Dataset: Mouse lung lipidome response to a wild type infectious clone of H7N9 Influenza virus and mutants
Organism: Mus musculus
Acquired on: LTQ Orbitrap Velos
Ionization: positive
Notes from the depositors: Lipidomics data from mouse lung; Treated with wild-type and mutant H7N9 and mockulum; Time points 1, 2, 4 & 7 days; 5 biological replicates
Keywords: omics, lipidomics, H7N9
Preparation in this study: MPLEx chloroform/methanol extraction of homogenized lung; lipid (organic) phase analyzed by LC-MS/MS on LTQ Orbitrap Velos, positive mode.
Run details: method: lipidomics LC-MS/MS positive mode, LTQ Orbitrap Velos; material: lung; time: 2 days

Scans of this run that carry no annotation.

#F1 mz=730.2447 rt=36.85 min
Peak|m/z|intensità
1|184.0782|227
2|206.9013|28
3|222.9887|116
4|281.0716|110
5|297.0209|87
6|341.0939|37
7|355.1440|274
8|371.0732|344
9|392.3665|24
10|429.0492|448
11|437.2437|22
12|445.1028|607
13|503.3490|39
14|517.5235|40
15|519.1714|79
16|545.5172|80
17|546.6436|27
18|589.4847|999
19|598.4785|22
20|651.0966|28
21|667.1509|154
22|669.5146|64
23|670.4973|64
24|687.2775|58
25|688.1327|25
26|711.5510|48
27|712.5786|213
28|713.5748|48

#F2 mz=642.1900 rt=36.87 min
Peak|m/z|intensità
1|280.9983|380
2|282.0780|367
3|283.0430|408
4|297.0872|394
5|298.0635|160
6|299.0044|629
7|301.0075|230
8|355.1790|224
9|357.2528|241
10|371.1118|306
11|373.1846|361
12|375.0243|201
13|395.3027|153
14|457.3834|247
15|560.4339|144
16|561.5039|249
17|578.5436|235
18|579.4604|299
19|581.5912|189
20|582.4747|203
21|583.4062|195
22|585.4440|176
23|596.4941|337
24|597.3490|999
25|607.4247|279
26|623.5486|449
27|624.4571|833
28|625.5336|293

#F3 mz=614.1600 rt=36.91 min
Peak|m/z|intensità
1|281.1140|132
2|282.0322|107
3|282.9753|223
4|297.0488|100
5|298.0267|95
6|299.1056|208
7|301.0970|50
8|354.9508|79
9|356.1101|125
10|357.1123|335
11|358.0070|121
12|359.0468|183
13|371.1311|51
14|372.0625|100
15|373.0532|269
16|374.2717|56
17|415.2598|50
18|493.0482|55
19|532.3564|35
20|533.5597|32
21|551.2845|142
22|554.3513|32
23|556.3384|32
24|579.2254|63
25|581.1370|47
26|595.5120|121
27|596.4121|273
28|597.2107|999

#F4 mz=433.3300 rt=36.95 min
Peak|m/z|intensità
1|126.9920|693
2|141.0695|567
3|149.0026|127
4|167.0380|110
5|208.9958|64
6|210.8781|76
7|239.0016|48
8|269.0555|47
9|275.0544|817
10|279.2230|45
11|289.0991|573
12|293.1929|884
13|307.1689|661
14|313.2372|46
15|318.9439|87
16|320.8939|999
17|322.0085|65
18|322.9034|810
19|323.9305|72
20|335.1996|76
21|345.0396|65
22|370.2920|48
23|373.1110|74
24|377.1707|255
25|387.1859|56
26|388.1494|110
27|415.2792|251
28|416.3020|170

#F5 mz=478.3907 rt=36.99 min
Peak|m/z|intensità
1|96.1181|391
2|97.0652|710
3|100.1122|999
4|113.0605|438
5|119.9733|353
6|124.9997|464
7|127.1121|512
8|176.0103|362
9|184.0732|815
10|266.7209|396
11|362.9610|321
12|366.9635|340
13|449.5001|329

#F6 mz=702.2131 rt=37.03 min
Peak|m/z|intensità
1|184.0582|327
2|185.0083|174
3|339.2480|261
4|355.1556|130
5|364.2889|266
6|371.2085|198
7|373.3626|199
8|390.6579|249
9|397.4160|209
10|403.2290|182
11|429.3108|130
12|445.1380|357
13|503.3644|349
14|517.4245|469
15|557.3304|143
16|561.3988|168
17|600.5231|145
18|615.4663|225
19|639.5221|149
20|641.7804|172
21|642.4772|235
22|644.0743|190
23|644.7623|348
24|656.5890|143
25|672.4315|186
26|683.9440|474
27|684.6705|999
28|685.5880|561

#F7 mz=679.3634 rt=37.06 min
Peak|m/z|intensità
1|269.2631|83
2|320.2917|90
3|325.1912|94
4|353.1329|104
5|359.2806|85
6|423.3624|156
7|485.2340|86
8|494.4790|193
9|531.4708|171
10|555.4425|80
11|561.1508|100
12|581.5244|97
13|602.6343|113
14|603.5388|90
15|616.3712|81
16|617.8196|125
17|618.8699|84
18|619.6402|202
19|621.5801|228
20|623.3051|141
21|631.2685|136
22|634.0449|158
23|634.6754|251
24|647.6623|91
25|650.1555|163
26|660.5641|114
27|661.5992|999
28|662.5224|391

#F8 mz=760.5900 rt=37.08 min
Peak|m/z|intensità
1|183.9628|999
2|184.9175|35
3|186.0612|21
4|280.9762|73
5|282.0525|47
6|283.0886|69
7|429.1151|38
8|430.2266|22
9|431.1453|47
10|503.1357|33
11|504.1061|68
12|505.1381|115
13|575.5297|260
14|619.6490|64
15|702.6227|23
16|704.2701|27
17|717.5852|26
18|728.3358|22
19|742.5651|115
20|743.6049|34

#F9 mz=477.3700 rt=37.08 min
Peak|m/z|intensità
1|106.8702|723
2|126.1555|791
3|150.0146|906
4|161.8528|788
5|199.1584|755
6|212.0814|814
7|268.9909|903
8|298.2123|730
9|337.6696|999
10|374.3662|788

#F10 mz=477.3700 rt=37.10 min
Peak|m/z|intensità
1|124.0539|22
2|126.1166|28
3|169.1483|21
4|281.3048|31
5|291.1677|22
6|295.3351|21
7|300.0111|26
8|323.2833|33
9|347.2574|29
10|364.2009|26
11|371.3207|27
12|395.1723|23
13|403.3512|50
14|414.3363|74
15|415.8316|30
16|417.2752|170
17|419.4476|67
18|421.1570|30
19|431.3196|101
20|432.3343|999
21|433.2594|48
22|441.4233|55
23|445.3895|46
24|459.3929|422
25|460.3867|211

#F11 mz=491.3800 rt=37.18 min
Peak|m/z|intensità
1|137.1355|64
2|158.0031|53
3|333.2272|67
4|343.2855|77
5|348.1197|62
6|349.3392|82
7|356.3679|78
8|375.2982|104
9|387.1227|70
10|392.3006|121
11|396.9721|67
12|403.1469|170
13|403.9347|85
14|415.3287|84
15|417.3081|83
16|431.1732|143
17|432.5221|123
18|433.4231|135
19|435.3115|71
20|436.3563|60
21|445.7733|81
22|446.4196|85
23|447.3085|62
24|454.9519|60
25|473.4082|999
26|474.2480|164
27|475.0467|112
28|483.2772|110

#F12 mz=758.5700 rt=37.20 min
Peak|m/z|intensità
1|184.0061|999
2|221.1049|48
3|267.0872|20
4|280.9980|659
5|281.9345|136
6|341.0593|139
7|355.0639|122
8|355.9964|24
9|390.3417|22
10|395.4344|25
11|415.0073|77
12|415.9466|22
13|429.0422|377
14|430.1660|104
15|449.3741|25
16|496.3987|52
17|503.0918|738
18|504.1827|176
19|573.5761|34
20|617.5872|53
21|699.6265|188
22|715.4855|21
23|740.6432|148

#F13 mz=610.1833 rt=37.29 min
Peak|m/z|intensità
1|149.0449|165
2|167.0552|30
3|221.0842|260
4|239.0947|134
5|266.9990|41
6|281.0513|141
7|285.0098|274
8|299.0618|181
9|344.9769|58
10|355.0699|999
11|400.9844|111
12|415.0367|86
13|418.9950|60

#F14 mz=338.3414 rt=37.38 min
Peak|m/z|intensità
1|139.1333|45
2|156.1659|37
3|163.1829|41
4|170.2021|25
5|181.1481|37
6|195.1940|27
7|198.1873|21
8|207.1382|23
9|212.2574|32
10|220.2524|21
11|221.2052|23
12|226.2182|30
13|237.1357|29
14|247.2333|29
15|254.3048|77
16|256.1714|26
17|265.3179|21
18|268.2878|24
19|277.1866|20
20|278.1624|92
21|280.1036|51
22|293.1687|227
23|296.2988|59
24|296.9411|23
25|302.1141|30
26|303.3354|445
27|320.2732|278
28|321.3194|999

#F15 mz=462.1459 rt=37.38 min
Peak|m/z|intensità
1|97.0646|192
2|100.1123|999
3|120.9661|156
4|123.0817|135
5|137.1110|130
6|138.0357|149
7|174.1116|151
8|180.8477|125
9|332.0225|146
10|341.3047|178
11|359.0309|508
12|417.8989|154

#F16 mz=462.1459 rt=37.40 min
Peak|m/z|intensità
1|111.0533|21
2|341.3434|26
3|399.1997|79
4|402.1646|21
5|404.3828|21
6|417.2256|69
7|443.4139|71
8|444.5104|175
9|445.1237|999
10|445.7920|57

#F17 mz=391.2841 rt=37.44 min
Peak|m/z|intensità
1|113.0871|308
2|149.0084|999
3|166.9973|168
4|260.2824|38
5|261.1883|218
6|279.1512|939
7|373.3438|44

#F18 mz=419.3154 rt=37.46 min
Peak|m/z|intensità
1|85.0778|141
2|113.0593|45
3|127.0723|506
4|141.0966|62
5|148.9572|220
6|261.0743|128
7|275.0717|999
8|289.1112|112
9|293.1295|201
10|307.1690|20
11|401.2629|50

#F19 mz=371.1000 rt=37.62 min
Peak|m/z|intensità
1|116.9682|315
2|118.9837|25
3|159.0148|23
4|184.8561|22
5|192.8975|23
6|195.0360|999
7|266.9991|32
8|268.9499|93
9|285.0098|192
10|310.9971|61
11|329.0080|30
12|355.0701|70

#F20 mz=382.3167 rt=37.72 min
Peak|m/z|intensità
1|103.0249|999
2|175.0435|529
3|220.0878|25
4|280.1671|23
5|319.2104|52
6|322.2806|37
7|323.1187|43
8|324.6839|34
9|326.9335|25
10|337.2835|294
11|346.3181|53
12|347.2608|23
13|364.3247|313
14|365.2999|123

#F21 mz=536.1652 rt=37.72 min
Peak|m/z|intensità
1|147.0658|33
2|149.0450|562
3|167.0556|109
4|221.0846|120
5|223.0637|108
6|225.0431|36
7|239.0952|57
8|281.0516|789
9|299.0623|999
10|326.9662|65
11|341.0184|108
12|344.9768|247
13|355.0706|28
14|359.0292|161
15|415.0372|470
16|503.1084|22

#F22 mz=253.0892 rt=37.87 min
Peak|m/z|intensità
1|99.0563|25
2|113.1446|24
3|127.1411|43
4|137.0816|43
5|141.1182|27
6|149.0870|21
7|151.1075|72
8|157.0980|28
9|163.1310|40
10|165.0112|67
11|169.0044|92
12|177.1583|53
13|179.1649|21
14|181.1084|51
15|189.1783|27
16|192.0707|20
17|193.1109|310
18|194.9868|842
19|197.1440|84
20|207.1415|163
21|208.0611|25
22|209.1573|22
23|211.0501|803
24|217.1202|244
25|225.1173|25
26|233.2175|21
27|235.1388|999
28|236.0287|31

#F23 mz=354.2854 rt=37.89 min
Peak|m/z|intensità
1|103.0312|999
2|175.0293|677
3|266.9450|62
4|309.1260|43
5|336.1630|83
6|337.2230|341

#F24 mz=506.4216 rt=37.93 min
Peak|m/z|intensità
1|219.1624|24
2|274.1428|24
3|281.0950|25
4|282.0503|26
5|302.3693|27
6|308.2314|25
7|329.2633|38
8|376.3991|44
9|385.3407|30
10|386.3690|42
11|393.4465|28
12|395.2007|24
13|407.3243|36
14|408.3814|49
15|409.3719|29
16|419.3379|28
17|424.4208|24
18|425.2904|46
19|427.3284|29
20|443.3730|159
21|446.4196|90
22|447.2429|72
23|448.2585|59
24|461.3602|999
25|471.1723|84
26|488.3953|324
27|489.4384|67
28|490.4742|85

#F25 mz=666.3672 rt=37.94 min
Peak|m/z|intensità
1|184.0734|23
2|223.0519|46
3|271.2061|74
4|279.1143|91
5|335.1774|88
6|433.1534|58
7|453.1230|75
8|509.1852|394
9|565.2474|110
10|621.3105|999

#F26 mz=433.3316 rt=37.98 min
Peak|m/z|intensità
1|85.0769|518
2|99.1008|217
3|127.0682|826
4|141.0846|999
5|148.9384|98
6|167.0579|29
7|261.2249|23
8|275.0605|991
9|287.9648|41
10|289.1098|820
11|293.1636|694
12|307.1939|475
13|320.9482|99
14|322.9419|96
15|415.4206|48

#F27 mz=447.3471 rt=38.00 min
Peak|m/z|intensità
1|99.0817|144
2|141.0047|584
3|149.0155|32
4|289.0938|999
5|307.1602|357
6|343.1824|20
7|384.2612|39
8|387.2670|29
9|391.2819|26
10|402.2336|42
11|429.2873|140
12|430.2357|35
13|431.0692|324
14|447.3417|75

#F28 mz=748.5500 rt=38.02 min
Peak|m/z|intensità
1|184.0187|999
2|364.3466|80
3|385.3094|22
4|563.4872|45
5|605.6829|48
6|607.5327|31
7|650.5352|37
8|730.6423|219

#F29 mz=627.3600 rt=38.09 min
Peak|m/z|intensità
1|195.0028|168
2|203.1890|84
3|213.1272|30
4|267.2527|27
5|269.1938|68
6|341.2320|999
7|341.9972|41
8|343.2429|40
9|395.2446|22
10|442.4837|26
11|445.8632|22
12|451.1643|22
13|495.4770|31
14|546.5412|33
15|551.2975|22
16|562.9142|27
17|564.5596|51
18|567.3481|23
19|569.2246|34
20|582.4728|22
21|585.2044|20
22|609.6580|75
23|610.4531|61

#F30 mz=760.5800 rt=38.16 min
Peak|m/z|intensità
1|183.9651|999
2|281.0434|95
3|282.0930|55
4|283.0033|46
5|341.0680|20
6|355.1102|24
7|429.0760|39
8|430.1480|40
9|431.0701|49
10|449.4037|22
11|503.1858|39
12|504.2943|78
13|505.1398|101
14|506.1253|26
15|575.5555|213
16|619.6049|44
17|742.6633|89
18|743.6448|28

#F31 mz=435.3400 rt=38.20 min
Peak|m/z|intensità
1|95.0857|41
2|98.9843|999
3|100.9884|36
4|109.1011|52
5|111.1170|29
6|123.1162|32
7|149.0233|120
8|150.0266|100
9|151.0282|28
10|208.9529|70
11|209.1493|23
12|210.9503|164
13|212.9470|67

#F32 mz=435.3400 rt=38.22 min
Peak|m/z|intensità
1|85.0945|432
2|99.1228|219
3|127.0550|528
4|128.1068|348
5|129.0676|97
6|141.0021|626
7|142.0707|429
8|151.1317|121
9|210.9121|126
10|275.0298|308
11|276.1270|351
12|277.1978|633
13|281.3213|111
14|290.1555|391
15|291.2192|472
16|294.2352|216
17|295.2390|352
18|305.1696|89
19|308.2102|264
20|309.1999|318
21|320.9254|276
22|322.8546|999
23|324.1591|117
24|324.9085|239
25|377.3185|141
26|390.2344|135
27|417.4143|731
28|418.4871|146

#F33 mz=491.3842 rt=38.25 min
Peak|m/z|intensità
1|191.1236|61
2|205.1740|62
3|253.1887|69
4|300.2122|61
5|308.2496|118
6|329.1911|85
7|359.2436|136
8|386.3399|83
9|389.3844|68
10|393.0232|154
11|399.4601|100
12|403.0829|225
13|412.2923|90
14|417.2618|122
15|428.3196|120
16|431.2300|253
17|433.3422|235
18|442.9961|85
19|445.4047|204
20|446.3490|951
21|447.4455|78
22|449.4620|88
23|455.3832|170
24|457.5417|76
25|472.0721|90
26|473.3883|999
27|474.2578|263
28|482.9620|73

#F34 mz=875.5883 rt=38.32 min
Peak|m/z|intensità
1|219.1158|54
2|519.1281|66
3|576.5366|51
4|601.0679|52
5|602.6624|55
6|603.9872|54
7|640.3718|44
8|689.6057|173
9|690.7205|999
10|770.5996|273
11|776.8423|70
12|786.7935|57
13|787.6259|102
14|788.5243|199
15|789.5001|316
16|790.5664|249
17|807.7072|44
18|813.7495|56
19|815.5942|134
20|816.6481|48
21|817.5679|55
22|830.6273|146
23|836.6659|55
24|839.8646|68
25|843.6456|83
26|844.6025|96
27|857.5015|344
28|858.7959|88

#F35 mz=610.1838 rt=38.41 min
Peak|m/z|intensità
1|147.0652|21
2|149.0449|174
3|167.0554|39
4|221.0844|324
5|225.0435|27
6|239.0947|143
7|266.9992|54
8|281.0513|172
9|285.0099|398
10|299.0621|220
11|344.9767|56
12|355.0700|999
13|400.9846|160
14|415.0365|104
15|418.9948|70

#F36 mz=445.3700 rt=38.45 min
Peak|m/z|intensità
1|139.0260|78
2|141.0663|33
3|177.0226|43
4|193.1283|45
5|217.2066|27
6|219.1509|41
7|221.1274|36
8|231.0932|22
9|287.1889|29
10|289.2346|244
11|305.2355|50
12|307.1807|377
13|333.2802|23
14|340.9523|78
15|347.3326|29
16|361.3390|22
17|375.2763|25
18|382.2230|20
19|399.3307|23
20|400.2430|32
21|409.3881|79
22|427.3369|273
23|428.2990|68
24|429.0688|999
25|430.0687|23

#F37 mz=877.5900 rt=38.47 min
Peak|m/z|intensità
1|423.1994|61
2|577.6447|73
3|578.5590|197
4|592.5679|54
5|593.2783|52
6|594.2361|73
7|604.4822|56
8|606.6486|64
9|692.5798|261
10|693.5968|78
11|729.5767|75
12|747.6592|79
13|755.6615|48
14|757.6006|117
15|766.3192|79
16|767.2566|78
17|772.5793|108
18|790.5840|388
19|791.5107|999
20|792.5574|123
21|796.2648|49
22|803.4884|56
23|817.6570|130
24|819.6107|102
25|832.4327|93
26|859.0663|114
27|859.6960|256
28|860.7426|159

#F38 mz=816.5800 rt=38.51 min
Peak|m/z|intensità
1|184.0175|117
2|313.3239|25
3|361.2574|103
4|433.2173|51
5|438.2862|22
6|505.3127|106
7|599.5277|177
8|629.6312|49
9|630.6541|60
10|631.6342|999
11|632.4559|27
12|645.6387|28
13|735.5007|30
14|753.5781|29
15|798.5676|77
16|799.5919|162
17|816.5880|56

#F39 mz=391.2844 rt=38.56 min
Peak|m/z|intensità
1|113.0698|304
2|148.9414|949
3|166.9489|187
4|261.0612|236
5|279.0598|999
6|373.3004|83

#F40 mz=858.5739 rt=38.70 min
Peak|m/z|intensità
1|102.1183|22
2|110.0218|43
3|120.9663|200
4|128.0049|24
5|184.0734|158
6|207.9980|999
7|369.0373|22
8|456.6972|26
9|465.2402|37
10|487.2217|64
11|624.8819|24
12|651.5328|191
13|673.5165|384
14|704.8455|22
15|771.4886|462
16|795.4645|22

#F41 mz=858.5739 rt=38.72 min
Peak|m/z|intensità
1|207.9478|47
2|651.5875|165
3|671.9366|39
4|672.7059|69
5|673.5853|999
6|691.6669|25
7|760.6864|69
8|771.5063|618
9|772.5682|46
10|799.5244|28
11|817.3224|21
12|822.6013|33
13|840.6301|115

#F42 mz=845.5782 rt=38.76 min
Peak|m/z|intensità
1|126.0437|24
2|161.0945|26
3|184.0731|345
4|185.0761|39
5|217.1587|185
6|219.1742|999
7|260.1652|79
8|261.1089|22
9|307.7831|23
10|337.2725|36
11|340.2269|22
12|346.1761|112
13|379.2858|24
14|432.2316|23
15|438.6727|23
16|506.2377|39
17|507.2433|55
18|566.6002|24
19|661.4903|26
20|662.4805|65
21|691.0314|27
22|727.3990|24
23|765.8668|20
24|819.8250|26
25|827.1045|27

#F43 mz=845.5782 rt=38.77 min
Peak|m/z|intensità
1|203.1507|26
2|217.0413|115
3|219.0807|325
4|346.1476|179
5|506.3219|33
6|507.2728|48
7|508.2477|27
8|564.3184|999
9|576.1688|60
10|632.2809|635
11|659.9278|37
12|660.6351|162
13|688.3940|83
14|782.5618|46
15|786.5782|43
16|827.4889|70

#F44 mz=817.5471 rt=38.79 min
Peak|m/z|intensità
1|95.0859|50
2|103.9835|37
3|116.9151|38
4|159.1295|34
5|184.0735|999
6|185.0766|61
7|191.1043|34
8|219.1756|48
9|222.0137|88
10|241.7736|44
11|275.8442|38
12|276.7260|35
13|337.2739|336
14|339.2897|418
15|349.1915|43
16|509.5143|36
17|633.5780|224
18|637.6511|45
19|652.5848|42
20|728.1214|40
21|761.9389|56

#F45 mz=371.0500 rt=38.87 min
Peak|m/z|intensità
1|111.0627|26
2|128.9954|117
3|147.0035|93
4|161.0707|25
5|194.9701|299
6|203.0391|31
7|237.1385|24
8|241.1927|108
9|259.1548|377
10|269.0605|46
11|294.9576|126
12|307.2688|25
13|311.0548|127
14|313.1348|27
15|325.3099|22
16|326.1584|25
17|329.0078|999
18|329.9423|22
19|352.3127|30
20|353.1065|256
21|354.1702|26
22|355.0907|210

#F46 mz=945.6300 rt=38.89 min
Peak|m/z|intensità
1|219.1312|67
2|362.3440|197
3|403.0583|65
4|466.3583|87
5|479.3621|95
6|496.3672|176
7|498.4009|127
8|552.3679|872
9|592.3885|262
10|617.4377|68
11|658.7350|117
12|681.5853|134
13|689.1991|125
14|727.3088|135
15|742.5746|112
16|770.5603|999
17|786.6099|62
18|845.7845|104
19|851.6396|81
20|858.5930|78
21|871.7251|84
22|885.5699|222
23|886.5006|131
24|887.6150|109
25|900.6322|83
26|901.9563|124
27|927.6692|430
28|928.9847|90

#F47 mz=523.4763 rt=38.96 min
Peak|m/z|intensità
1|109.0520|129
2|111.0450|71
3|123.0733|249
4|125.1393|60
5|137.0252|169
6|139.1494|28
7|151.1313|68
8|165.1618|39
9|193.2030|95
10|211.1427|993
11|212.0704|38
12|221.1851|99
13|239.1857|999
14|240.2836|25
15|267.1894|28
16|269.3229|21
17|460.3792|31
18|463.3920|49
19|477.5365|21
20|478.3236|38
21|487.4164|27
22|504.3581|37
23|505.5000|160

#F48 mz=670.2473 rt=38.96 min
Peak|m/z|intensità
1|100.1122|91
2|139.8351|51
3|164.0481|48
4|169.1316|56
5|237.0779|137
6|239.0933|57
7|281.0504|104
8|285.0081|199
9|299.0623|109
10|341.0186|122
11|351.6748|57
12|355.0703|999
13|359.0287|162
14|375.0204|49
15|470.3217|52
16|511.0806|58
17|518.4332|55
18|658.7401|53
19|664.8183|62

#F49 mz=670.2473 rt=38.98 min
Peak|m/z|intensità
1|207.0485|72
2|223.1085|151
3|281.0457|39
4|297.1071|26
5|355.0849|963
6|355.9583|24
7|371.0832|826
8|429.1275|67
9|445.1332|482
10|577.0538|92
11|593.1191|999
12|607.1852|207
13|652.7972|33

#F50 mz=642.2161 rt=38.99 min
Peak|m/z|intensità
1|149.0451|76
2|165.9745|20
3|179.1181|25
4|221.0848|39
5|223.0634|178
6|225.0430|35
7|237.0796|439
8|239.0934|28
9|266.9998|34
10|281.0523|128
11|285.0099|243
12|299.0622|206
13|341.0181|137
14|344.9728|21
15|355.0702|999
16|359.0287|180
17|371.1017|48
18|429.0882|33
19|512.0841|20
20|632.3062|26

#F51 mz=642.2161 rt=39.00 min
Peak|m/z|intensità
1|206.9142|33
2|222.9976|152
3|355.0273|382
4|371.0529|558
5|429.1048|22
6|445.0784|297
7|577.1383|49
8|593.0770|999
9|607.1173|172
